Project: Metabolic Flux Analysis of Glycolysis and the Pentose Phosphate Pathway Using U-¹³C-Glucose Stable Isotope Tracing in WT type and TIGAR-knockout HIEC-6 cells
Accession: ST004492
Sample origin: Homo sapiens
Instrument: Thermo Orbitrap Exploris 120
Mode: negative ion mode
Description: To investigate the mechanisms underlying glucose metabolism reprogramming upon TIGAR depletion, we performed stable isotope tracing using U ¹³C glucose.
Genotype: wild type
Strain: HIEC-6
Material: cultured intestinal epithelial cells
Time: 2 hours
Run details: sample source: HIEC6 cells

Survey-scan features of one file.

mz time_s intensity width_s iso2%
166.960 319 7.3e5 1 -
186.978 319 5.5e5 1 -
231.099 319 4.1e5 2 -
104.062 319 3.7e5 1 -
262.985 319 1.1e6 3 20
114.949 319 5.4e5 7 -
138.949 319 4.3e5 2 -
303.083 319 2.8e5 2 -
550.062 319 2.7e5 3 -
274.950 319 2.5e5 2 -
308.099 319 2.2e5 2 -
199.986 319 1.9e5 2 -
350.016 320 1.1e6 2 29
261.987 320 9.3e5 3 47
371.998 320 8.9e5 2 -
102.932 320 6.8e5 2 -
541.033 320 5.4e5 2 -
116.921 320 4.7e5 2 -
187.984 320 4.6e5 2 -
195.051 320 4.2e5 3 -
563.015 320 4.1e5 2 -
105.066 320 4.0e5 2 -
373.008 320 2.6e5 2 -
530.086 320 2.5e5 2 -
225.966 320 2.5e5 2 -
187.976 320 2.2e5 2 -
732.052 320 2.1e5 2 -
249.985 320 2.1e5 2 -
317.088 320 1.8e6 2 19
181.976 320 1.6e6 2 17
359.045 320 1.5e6 2 -
201.981 320 1.4e6 2 13
150.059 320 1.3e6 2 -
215.961 320 1.3e6 2 14
84.939 320 1.1e6 2 -
246.971 320 1.1e6 2 -
349.019 320 1.1e6 2 44
191.020 320 1.1e6 2 -
201.071 320 9.8e5 3 10
86.954 320 8.5e5 2 -
371.001 320 7.8e5 3 -
339.070 320 6.8e5 2 23
193.026 320 5.8e5 2 27
163.966 320 5.1e5 2 -
361.052 320 4.4e5 2 27
244.974 320 4.3e5 2 -
140.984 320 4.2e5 2 -
540.036 320 4.2e5 2 -
351.026 320 3.9e5 2 -
132.049 320 3.8e5 2 -
209.950 320 3.8e5 2 -
562.018 320 3.7e5 3 -
71.014 320 3.6e5 2 -
374.005 320 3.1e5 2 -
156.960 320 2.7e5 2 -
147.043 320 2.6e5 2 -
565.022 320 2.3e5 2 -
375.019 320 2.1e5 3 -
283.264 320 1.8e5 53 -
202.079 320 1.7e6 2 -
243.976 320 1.3e6 3 -
203.087 320 1.3e6 2 -
218.067 320 1.1e6 1 -
98.025 320 1.0e6 3 18
273.038 320 9.0e5 2 -
528.080 320 5.8e5 2 -
228.961 320 5.0e5 2 -
151.063 320 4.8e5 2 -
225.981 320 4.4e5 2 -
430.002 320 4.2e5 1 -
317.992 320 4.1e5 2 -
121.970 320 3.9e5 2 -
137.965 320 3.8e5 2 -
228.945 320 3.5e5 2 -
140.981 320 3.4e5 2 -
198.958 320 2.8e5 1 -
133.014 320 2.8e5 3 -
203.056 320 2.5e5 1 -
154.999 320 2.5e5 2 -
132.923 320 2.4e5 2 -
180.842 320 2.3e5 1 -
129.019 320 2.3e5 2 -
83.931 320 2.1e5 3 -
248.978 320 2.0e5 2 -
237.091 320 1.9e5 2 -
307.115 320 1.9e5 3 -
113.926 320 1.9e5 2 -
168.967 320 1.8e5 2 -
111.009 320 1.3e6 2 -
98.939 320 1.3e6 2 -
173.009 320 1.2e6 2 -
372.996 320 3.3e5 2 -
103.949 320 3.1e5 2 -
239.077 320 2.7e5 2 -
372.963 320 2.5e5 2 -
543.040 320 2.3e5 2 -
135.895 321 8.1e5 1 -
339.002 321 2.4e5 1 -
218.942 321 3.8e5 7 -
88.040 321 1.2e6 2 7
301.065 321 6.6e5 2 -
143.976 321 3.8e5 2 -
125.965 321 3.6e5 2 -
310.071 321 2.8e5 3 -
120.032 321 2.3e5 31 -
336.001 321 2.3e5 2 -
231.956 321 2.1e5 2 -
303.072 321 1.8e5 1 -
115.004 322 3.8e5 4 -
357.983 322 2.4e5 2 -
323.047 322 1.9e5 2 -
176.895 322 7.5e5 2 -
214.859 322 3.0e5 4 -
426.162 322 2.0e5 3 -
345.029 322 1.9e5 2 -
248.969 322 1.7e6 4 11
88.040 322 1.0e6 2 7
238.913 322 5.1e5 3 -
316.890 322 5.0e5 2 -
247.971 322 9.4e5 4 39
114.934 322 7.9e5 2 -
325.025 322 3.1e5 2 -
176.895 323 9.4e5 1 -
225.099 323 6.1e5 2 -
236.015 323 2.3e5 4 -
117.929 323 1.6e6 5 -
236.953 323 9.2e5 12 -
177.903 323 3.5e5 12 -
214.859 323 2.2e5 7 -
201.026 324 1.4e6 16 -
132.900 324 4.2e5 10 -
192.911 324 1.1e6 1 -
114.934 325 7.0e5 2 -
191.984 325 6.8e5 3 -
168.989 325 3.7e5 10 -
118.918 325 3.8e5 1 -
82.954 325 2.2e5 1 -
345.142 326 5.7e5 2 -
137.892 326 2.8e5 9 -
191.984 326 6.8e5 1 -
117.929 327 1.5e6 8 -
135.895 327 8.3e5 5 -
118.918 327 4.3e5 1 -
82.954 327 2.3e5 1 -
211.929 327 2.4e5 5 -
317.977 328 2.3e5 12 -
480.985 328 2.4e5 9 -
305.023 328 2.6e5 11 -
188.056 329 4.0e5 2 9
128.035 329 3.0e5 3 -
223.020 329 2.0e5 11 -
114.934 329 6.9e5 2 -
481.983 329 3.5e5 9 -
211.929 330 2.5e5 4 -
399.980 330 2.1e5 11 -
176.895 330 7.3e5 4 -
88.040 330 3.8e5 2 -
387.026 330 2.1e5 10 -
191.984 330 6.8e5 4 -
130.051 330 3.6e5 2 -
114.020 330 3.2e5 2 -
273.966 330 2.1e5 2 -
132.900 332 4.1e5 3 -
119.026 332 2.1e5 2 -
99.009 332 8.8e5 2 -
78.959 332 3.0e5 9 -
198.934 332 2.8e5 2 -
174.016 332 2.6e5 2 -
216.945 332 1.8e6 2 3
96.970 332 3.7e5 7 -
78.959 333 5.7e5 1 -
199.851 333 7.0e5 1 -
710.060 333 4.2e5 3 -
480.184 333 2.3e5 3 -
650.038 334 8.7e5 3 -
634.076 334 7.1e5 2 24
114.949 334 4.6e5 4 -
273.942 334 3.7e5 2 -
628.558 334 3.2e5 2 -
727.982 334 2.3e5 2 -
644.030 334 2.2e5 3 -
743.997 334 2.1e5 3 -
180.900 334 1.9e6 1 -
706.000 334 1.4e6 1 8
214.859 334 1.3e6 2 -
302.534 334 1.1e6 2 -
611.091 334 1.0e6 2 -
193.903 334 9.8e5 1 -
269.932 334 6.8e5 1 -
178.884 334 6.7e5 1 -
218.852 334 6.3e5 2 -
268.916 334 6.1e5 1 -
662.992 334 5.8e5 3 14
111.020 334 5.1e5 2 -
494.047 334 4.9e5 2 -
661.994 334 4.8e5 3 -
197.895 334 4.7e5 1 -
197.903 334 3.8e5 1 -
159.939 334 3.7e5 3 -
222.902 334 3.6e5 1 -
